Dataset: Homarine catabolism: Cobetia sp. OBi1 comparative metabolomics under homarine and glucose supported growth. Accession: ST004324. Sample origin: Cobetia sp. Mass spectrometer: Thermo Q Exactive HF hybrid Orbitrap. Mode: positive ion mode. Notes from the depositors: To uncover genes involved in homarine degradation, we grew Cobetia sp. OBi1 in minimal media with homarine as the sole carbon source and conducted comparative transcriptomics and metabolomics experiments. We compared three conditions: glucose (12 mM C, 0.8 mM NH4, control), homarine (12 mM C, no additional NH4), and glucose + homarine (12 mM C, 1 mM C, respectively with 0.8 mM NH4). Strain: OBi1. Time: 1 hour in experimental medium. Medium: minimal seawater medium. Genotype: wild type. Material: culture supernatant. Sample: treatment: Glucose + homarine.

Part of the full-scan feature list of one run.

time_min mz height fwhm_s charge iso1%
20.01 60.058 2.0e5 7 - -
20.06 74.061 1.6e5 23 - -
20.12 114.092 1.9e5 11 - -
20.15 60.058 1.8e5 5 - -
20.26 62.983 2.1e5 95 - -
20.37 60.058 1.8e5 17 - -
20.47 139.018 1.3e6 471 - -
20.47 164.067 7.5e5 473 - -
20.60 60.058 1.9e5 12 - -
20.63 62.983 2.1e5 14 - -
20.64 100.088 2.3e5 84 - -
20.72 60.058 1.9e5 57 - -
20.85 92.038 2.3e5 7 - -
20.90 74.061 1.8e5 58 - -
20.91 100.088 2.0e5 16 - -
21.05 138.055 5.5e5 10 1 8
21.18 114.092 2.1e5 63 - -
21.31 118.087 1.6e5 97 - -
21.40 64.017 2.3e5 136 - -
21.43 101.072 1.8e5 50 1 7
21.48 92.038 2.1e5 12 - -
21.48 62.983 2.1e5 49 - -
21.54 100.088 2.1e5 39 1 6
21.68 128.954 8.8e5 349 - -
21.68 114.092 2.3e5 43 - -
21.73 92.038 2.1e5 12 - -
21.75 228.196 2.3e5 965 - -
21.78 61.040 4.5e5 174 - -
21.79 100.088 2.1e5 11 - -
21.81 143.040 4.1e5 353 - -
21.87 123.041 7.4e5 465 - -
21.87 104.071 3.0e5 14 - -
21.87 144.928 1.6e5 345 - -
21.89 97.992 6.0e5 463 1 3
21.89 202.922 2.4e5 205 - -
21.89 141.051 1.9e5 336 - -
21.89 162.929 1.7e5 278 - -
21.92 64.017 2.2e5 9 - -
21.92 137.984 2.0e5 365 - -
21.97 85.077 5.3e6 4 - -
21.97 70.066 1.6e6 4 - -
21.97 97.077 1.4e6 4 - -
21.97 75.056 1.1e6 4 - -
21.97 117.066 6.2e5 4 - -
21.97 72.082 5.7e5 4 - -
21.97 100.088 5.5e5 9 - -
21.97 163.098 5.0e5 5 - -
21.97 127.087 5.0e5 4 - -
21.97 154.098 4.9e5 4 - -
21.97 89.072 4.7e5 4 - -
21.97 116.082 4.2e5 6 - -
21.97 86.061 4.0e5 4 - -
21.97 128.082 4.0e5 4 - -
21.97 129.103 3.8e5 4 - -
21.97 97.064 2.5e5 4 - -
21.97 131.082 1.7e5 4 - -
